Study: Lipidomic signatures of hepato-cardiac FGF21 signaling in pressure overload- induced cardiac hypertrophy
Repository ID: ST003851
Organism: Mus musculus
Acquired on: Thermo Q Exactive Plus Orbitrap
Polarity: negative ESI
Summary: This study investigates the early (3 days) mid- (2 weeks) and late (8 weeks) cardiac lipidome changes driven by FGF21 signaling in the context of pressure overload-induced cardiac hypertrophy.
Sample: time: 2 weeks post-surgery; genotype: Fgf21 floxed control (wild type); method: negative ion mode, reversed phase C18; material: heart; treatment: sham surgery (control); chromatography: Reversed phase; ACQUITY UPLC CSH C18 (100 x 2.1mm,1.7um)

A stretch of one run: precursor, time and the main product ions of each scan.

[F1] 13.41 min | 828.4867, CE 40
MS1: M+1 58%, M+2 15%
57.9946/46
61.0761/40
78.9575/916
99.9240/212
114.9478/128
115.9193/218
116.9271/68
141.9591/102
179.8915/280
180.8990/48
196.8942/495
267.2690/183
269.1033/44
281.2489/372
327.2341/104
403.2633/143
489.7394/40
768.4445/258
810.4791/74
828.4859/999

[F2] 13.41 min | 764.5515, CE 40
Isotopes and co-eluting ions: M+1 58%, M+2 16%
99.9243/31
115.9194/999
116.9271/34
158.9745/243

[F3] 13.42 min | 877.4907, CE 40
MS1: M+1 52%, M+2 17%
78.9575/999
119.9843/31
139.9065/62
152.8883/27
155.9017/87
168.8838/37
170.8888/31
187.8924/70
270.9679/32
281.2483/78
519.2198/59
521.2351/79
523.2476/143
537.2271/55
539.2463/191
567.2385/486
768.9578/30
785.4791/245
791.5104/29

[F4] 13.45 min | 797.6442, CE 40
78.9575/999
168.0422/198

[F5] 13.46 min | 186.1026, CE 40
116.9948/51
142.8972/76
158.8927/89
166.9918/85
170.0719/154
186.1028/999

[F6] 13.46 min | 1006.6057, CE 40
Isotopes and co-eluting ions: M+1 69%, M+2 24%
78.9575/636
81.0636/50
89.9241/172
90.9223/514
90.9320/999
91.9299/796
93.9454/152
105.9190/100
107.9249/267
108.9326/82
109.9404/217
113.0409/47
129.0734/51
146.9224/80
147.9197/80
149.9357/870
192.9286/332
193.9262/561
351.9164/51
557.6357/68
616.3450/202
689.3709/57
777.5069/64
900.5832/355

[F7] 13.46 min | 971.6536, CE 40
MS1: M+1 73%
99.9243/30
115.9194/999
116.9271/35
158.9745/308

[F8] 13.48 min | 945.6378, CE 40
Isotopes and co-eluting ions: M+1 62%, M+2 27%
99.9243/33
115.9194/999
158.9745/301

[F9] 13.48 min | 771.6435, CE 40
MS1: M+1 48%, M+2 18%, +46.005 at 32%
78.9575/999
168.0422/195
771.6409/473

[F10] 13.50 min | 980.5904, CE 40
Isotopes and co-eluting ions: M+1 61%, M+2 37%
78.9574/521
89.9242/250
90.9223/488
90.9319/990
91.9299/999
93.9454/127
107.9247/315
108.9327/78
109.9406/250
141.9417/53
146.9223/87
147.9197/73
149.9357/888
149.9685/57
175.8663/56
192.9281/318
193.9261/802
237.8958/69
291.2335/67
341.9530/63
398.8703/71
590.3266/161
822.4734/75
874.5581/295
969.9843/77

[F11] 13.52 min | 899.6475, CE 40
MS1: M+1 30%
68.9942/71
78.9575/112
98.9477/207
112.9843/999
135.9398/65
623.9581/64

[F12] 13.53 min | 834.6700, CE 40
78.9575/999
80.9618/111
89.0227/22
168.0422/223
169.0458/52
170.0465/40
224.0696/21
255.2332/291
283.2642/923
311.2952/136
508.3443/22
772.6454/64
773.6484/73
774.6328/900
798.6453/70

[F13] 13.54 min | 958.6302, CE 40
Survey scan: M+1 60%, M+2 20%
99.9242/24
115.9193/999
116.9270/29
158.9745/268

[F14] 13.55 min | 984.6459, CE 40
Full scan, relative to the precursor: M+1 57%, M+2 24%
99.9241/31
115.9193/999
116.9271/27
158.9745/253

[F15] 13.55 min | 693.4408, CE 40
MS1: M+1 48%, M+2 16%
69.0465/82
92.0044/75
99.9244/579
115.9194/999
116.9271/500
320.9395/84
355.1599/811
381.1717/100
480.7731/86
529.3616/89
583.4020/97
608.5396/79
693.4360/110

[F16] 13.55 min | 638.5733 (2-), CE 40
111.4064/39
167.6013/46
168.3082/39
198.1025/44
274.7513/45
286.2457/48
293.2858/129
336.3282/289
410.1472/47
416.7235/54
464.9792/49
592.5690/999
1097.4811/51

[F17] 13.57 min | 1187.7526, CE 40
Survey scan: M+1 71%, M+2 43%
96.9680/98
105.0861/27
152.9948/999
191.0732/30
196.0422/27
208.8613/27
250.9755/27
279.2326/489
281.2487/172
338.2934/28
415.2260/120
433.2371/495
435.2492/36
489.2623/41
491.8075/32
695.4713/57
697.4825/355
833.4732/41
1187.7532/809

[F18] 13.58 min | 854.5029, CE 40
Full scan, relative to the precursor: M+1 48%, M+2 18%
78.9575/915
99.9244/162
114.9493/128
115.9192/290
179.8917/273
196.8944/461
249.3079/140
279.2335/325
283.2644/165
303.2331/270
533.8293/140
637.6589/142
794.4572/320
794.5840/186
854.5041/999

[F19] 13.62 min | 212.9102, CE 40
68.9942/40
112.9842/36
116.9947/51
118.9229/999
128.9941/20
144.9897/52
152.9948/28
164.9959/58
172.9862/26
173.0016/65
192.9903/143
193.0070/26
197.9916/27
212.9108/255

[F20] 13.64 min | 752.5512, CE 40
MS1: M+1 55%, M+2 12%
99.9243/37
115.9194/999
116.9272/35
158.9745/247

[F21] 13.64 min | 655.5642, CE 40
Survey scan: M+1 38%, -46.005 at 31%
61.9868/999

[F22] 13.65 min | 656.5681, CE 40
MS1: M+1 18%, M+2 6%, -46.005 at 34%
61.9868/999

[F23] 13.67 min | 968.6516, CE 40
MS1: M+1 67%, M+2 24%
99.9242/31
115.9193/999
116.9272/31
158.9745/243

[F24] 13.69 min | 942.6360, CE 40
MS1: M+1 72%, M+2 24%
99.9243/25
115.9193/999
116.9272/32
158.9745/258

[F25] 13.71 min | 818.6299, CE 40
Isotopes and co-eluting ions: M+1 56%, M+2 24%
78.9575/999
281.2489/400
322.0961/492
351.3600/406
351.4041/396
758.6213/506
782.6460/414
818.6388/708

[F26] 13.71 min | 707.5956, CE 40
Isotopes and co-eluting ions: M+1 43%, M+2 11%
61.9868/999

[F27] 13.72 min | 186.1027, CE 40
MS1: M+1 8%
53.9659/22
63.0375/27
99.9241/35
115.9195/66
116.9943/64
125.9086/27
142.8967/47
158.8922/35
170.0716/199
186.1029/999

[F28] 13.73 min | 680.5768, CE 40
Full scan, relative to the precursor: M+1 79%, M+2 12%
55.5158/821
116.3052/999
139.4238/863
163.2236/830
302.1892/906
466.0347/991
473.0409/834

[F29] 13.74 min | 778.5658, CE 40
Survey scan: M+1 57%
99.9242/29
115.9194/999
116.9273/30
158.9745/261

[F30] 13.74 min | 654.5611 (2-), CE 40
125.1798/999
144.4676/808
170.3229/863
175.0511/900
214.1993/903
247.3025/892

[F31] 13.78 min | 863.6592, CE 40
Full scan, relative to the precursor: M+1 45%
61.9868/999

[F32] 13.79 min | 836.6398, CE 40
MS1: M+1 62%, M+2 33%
72.8842/84
78.9576/999
88.9120/107
168.0414/162
185.8486/110
349.0646/106
776.6707/225
786.6611/396
800.6682/291
827.9919/116
836.6456/202

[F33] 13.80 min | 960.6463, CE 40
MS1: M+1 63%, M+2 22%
99.9242/42
115.9194/999
116.9193/95
116.9271/34
158.9745/250
159.9751/35

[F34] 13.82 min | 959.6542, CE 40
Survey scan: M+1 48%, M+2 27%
99.9241/28
115.9193/999
116.9272/33
158.9744/323

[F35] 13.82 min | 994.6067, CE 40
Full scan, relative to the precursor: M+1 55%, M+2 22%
78.9575/534
89.9242/159
90.9223/457
90.9319/999
91.9299/776
93.9456/166
105.9192/65
107.9250/324
109.9407/185
128.8299/49
146.9220/109
147.9202/122
149.9357/781
192.9280/249
193.9262/437
372.6647/50
540.1033/56
604.3450/198
888.5811/293
952.5831/59

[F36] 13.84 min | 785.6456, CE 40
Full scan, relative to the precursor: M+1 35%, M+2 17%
78.9575/999
168.0422/185
785.6566/510

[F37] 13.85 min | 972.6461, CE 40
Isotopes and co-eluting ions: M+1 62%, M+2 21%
99.9245/31
115.9194/999
116.9271/31
158.9745/246

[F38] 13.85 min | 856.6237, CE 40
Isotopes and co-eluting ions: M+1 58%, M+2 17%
71.0120/50
78.9575/330
93.9495/35
140.0105/106
151.8128/37
196.0363/57
223.7966/33
283.2425/284
314.8868/34
327.2338/999
437.3730/38
453.6905/39
528.3845/47
546.3929/162
623.0349/42
669.8876/42
770.4816/43
810.6829/126
856.6226/426

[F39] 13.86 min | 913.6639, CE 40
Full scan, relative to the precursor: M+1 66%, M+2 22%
68.9943/84
71.0363/76
78.9575/168
98.9478/139
112.9844/999
115.9196/78
136.0046/67
183.8431/67
478.2969/80
511.9332/79
785.6623/131
796.0923/81

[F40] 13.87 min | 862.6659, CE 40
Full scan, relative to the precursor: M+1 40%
61.9869/999
78.9575/99
256.2764/26
350.9194/29
383.6726/33
639.7184/31
785.6564/74
816.6786/33
